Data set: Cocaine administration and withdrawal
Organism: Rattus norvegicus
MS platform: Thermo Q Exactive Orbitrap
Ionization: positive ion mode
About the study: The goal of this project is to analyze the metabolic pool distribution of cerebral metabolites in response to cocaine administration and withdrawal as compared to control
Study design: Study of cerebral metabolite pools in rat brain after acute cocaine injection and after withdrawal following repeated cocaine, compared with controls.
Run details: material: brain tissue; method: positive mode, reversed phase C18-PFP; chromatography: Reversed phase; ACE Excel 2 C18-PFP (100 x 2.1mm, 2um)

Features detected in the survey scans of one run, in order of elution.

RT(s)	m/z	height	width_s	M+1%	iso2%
337	427.2	5.3e4	3	-	-
337	271.3	3.0e4	3	-	-
338	456.3	8.2e4	1	-	-
338	347.2	5.2e4	6	-	-
338	457.4	4.9e4	3	-	-
338	256.3	4.9e4	4	-	-
338	461.5	4.1e4	4	-	-
338	192.3	3.7e4	18	-	-
338	234.1	3.5e4	6	-	-
338	145.2	8.1e4	4	-	-
338	288.4	3.5e4	4	-	-
339	398.3	7.0e4	2	-	-
339	403.4	4.7e4	3	-	-
339	341.1	7.3e4	2	-	-
339	606.4	4.2e4	22	-	-
339	905.1	3.1e4	10	-	-
339	371.3	3.0e4	5	-	-
339	351.3	1.1e5	2	-	-
339	346.2	1.1e5	2	-	-
339	565.3	9.7e4	3	33	-
339	563.2	9.6e4	3	45	-
339	343.0	7.9e4	3	-	-
339	370.4	5.1e4	16	-	-
339	352.3	4.6e4	3	-	-
339	591.4	4.2e4	10	-	-
339	693.5	4.0e4	8	-	-
339	567.3	4.0e4	4	55	-
339	329.3	4.0e4	3	-	-
339	464.5	3.6e4	5	-	-
339	721.6	3.6e4	7	-	-
339	902.0	3.5e4	3	-	-
339	703.2	3.3e4	1	68	-
339	732.5	3.2e4	4	-	-
339	709.5	3.2e4	6	-	-
339	751.6	3.0e4	3	-	-
339	761.6	3.0e4	6	-	-
339	735.4	2.9e4	6	-	-
340	344.9	8.9e4	3	-	-
340	648.5	8.2e4	3	-	-
340	342.4	7.0e4	3	-	-
